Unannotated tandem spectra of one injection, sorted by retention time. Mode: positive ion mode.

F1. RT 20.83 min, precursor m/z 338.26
Peak m/z, Int.
321.145, 37
320.059, 100
310.204, 7
305.939, 13
303.344, 6
302.352, 15
296.918, 6
295.243, 9
293.097, 13
292.265, 12
291.765, 6
279.036, 11
278.272, 14
276.320, 7
274.307, 7
265.183, 6
254.173, 12
250.156, 6

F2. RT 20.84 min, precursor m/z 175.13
Peak m/z, Int.
160.141, 11
158.197, 23
157.161, 41
147.100, 32
142.995, 11
138.955, 4
134.865, 6
133.933, 100
133.039, 56
131.047, 4
129.965, 7
129.048, 8
127.029, 6
121.918, 4
119.073, 17
114.987, 7
105.072, 15
103.089, 21

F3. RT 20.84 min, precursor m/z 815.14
Peak m/z, Int.
797.403, 23
796.468, 100
786.943, 30
783.665, 44
778.887, 38
770.579, 27
756.194, 29
709.854, 45
687.115, 71
669.236, 26
579.278, 23
563.287, 13
556.337, 19
530.193, 22
515.153, 14
509.502, 13
485.347, 18
357.242, 15

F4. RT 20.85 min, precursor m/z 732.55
Peak m/z, Int.
722.898, 21
715.111, 100
714.264, 72
703.295, 41
697.259, 29
696.348, 80
688.534, 31
687.668, 56
676.017, 39
673.307, 21
656.886, 38
644.199, 36
639.383, 28
626.013, 29
604.066, 35
499.326, 27
496.088, 24
386.399, 21

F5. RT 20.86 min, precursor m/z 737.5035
Peak m/z, Int.
719.479, 100
718.860, 31
701.098, 8
694.362, 7
691.403, 9
679.417, 40
674.100, 8
610.178, 10
568.974, 9
563.378, 19
545.222, 17
540.135, 9
531.349, 9
492.744, 9
470.857, 15
448.488, 10
381.305, 12
293.001, 19

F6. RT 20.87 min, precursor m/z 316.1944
Peak m/z, Int.
299.016, 2
298.051, 36
288.976, 1
288.082, 1
284.094, 1
274.265, 2
272.205, 2
271.208, 1
270.114, 23
256.123, 3
246.075, 1
242.111, 2
234.112, 1
232.074, 100
215.060, 14
186.044, 8
169.180, 1

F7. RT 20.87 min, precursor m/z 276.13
Peak m/z, Int.
266.972, 8
258.989, 21
258.081, 100
257.151, 10
248.259, 19
247.152, 6
243.947, 12
232.220, 12
231.181, 10
230.143, 19
219.846, 6
217.059, 9
216.129, 17
205.114, 8
204.002, 13
202.061, 6
186.105, 6
176.074, 7

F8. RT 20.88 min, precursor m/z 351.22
Peak m/z, Int.
334.139, 15
333.033, 100
332.290, 6
323.111, 6
319.176, 7
315.134, 15
307.266, 5
306.103, 8
305.173, 10
302.983, 3
291.121, 6
287.098, 3
277.301, 5
269.052, 4
259.325, 3
253.248, 3
233.207, 3
204.885, 3

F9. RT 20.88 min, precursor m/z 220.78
Peak m/z, Int.
204.261, 26
203.068, 100
202.161, 54
193.162, 8
192.080, 14
188.098, 5
184.830, 10
179.077, 18
178.114, 14
177.198, 22
174.999, 17
174.113, 10
165.170, 12
162.911, 5
162.131, 9
161.129, 27
151.140, 6
134.872, 8

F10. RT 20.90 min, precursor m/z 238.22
Peak m/z, Int.
223.186, 4
221.074, 16
220.136, 100
204.906, 4
202.091, 10
195.933, 27
195.077, 10
194.108, 9
193.044, 7
191.992, 29
181.011, 9
180.036, 8
179.174, 9
178.103, 26
166.027, 5
140.148, 7
126.066, 53
121.867, 12

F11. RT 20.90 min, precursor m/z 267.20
Peak m/z, Int.
250.051, 6
249.073, 100
239.818, 2
239.221, 5
236.848, 2
231.114, 17
224.971, 6
224.120, 3
223.001, 4
221.011, 8
210.966, 4
209.075, 2
208.084, 2
207.073, 6
203.068, 5
189.073, 3
187.179, 4
185.147, 16

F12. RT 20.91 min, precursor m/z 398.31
Peak m/z, Int.
390.126, 6
389.068, 5
381.160, 31
380.219, 100
370.017, 5
362.145, 9
356.032, 5
355.224, 8
354.178, 21
352.843, 15
351.944, 13
339.261, 10
336.810, 33
335.211, 6
308.230, 12
300.288, 5
228.200, 13
168.989, 6

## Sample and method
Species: Spheciospongia vesparium
Instrument: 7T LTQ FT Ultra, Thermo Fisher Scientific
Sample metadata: setting: near-shore hard bottom reef; method: reverse phase LC, positive ESI, FT-ICR; treatment: inhalant reef water; material: seawater dissolved organic matter extract
Title: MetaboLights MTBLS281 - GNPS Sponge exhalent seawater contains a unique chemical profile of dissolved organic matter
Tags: Coral reef sea water
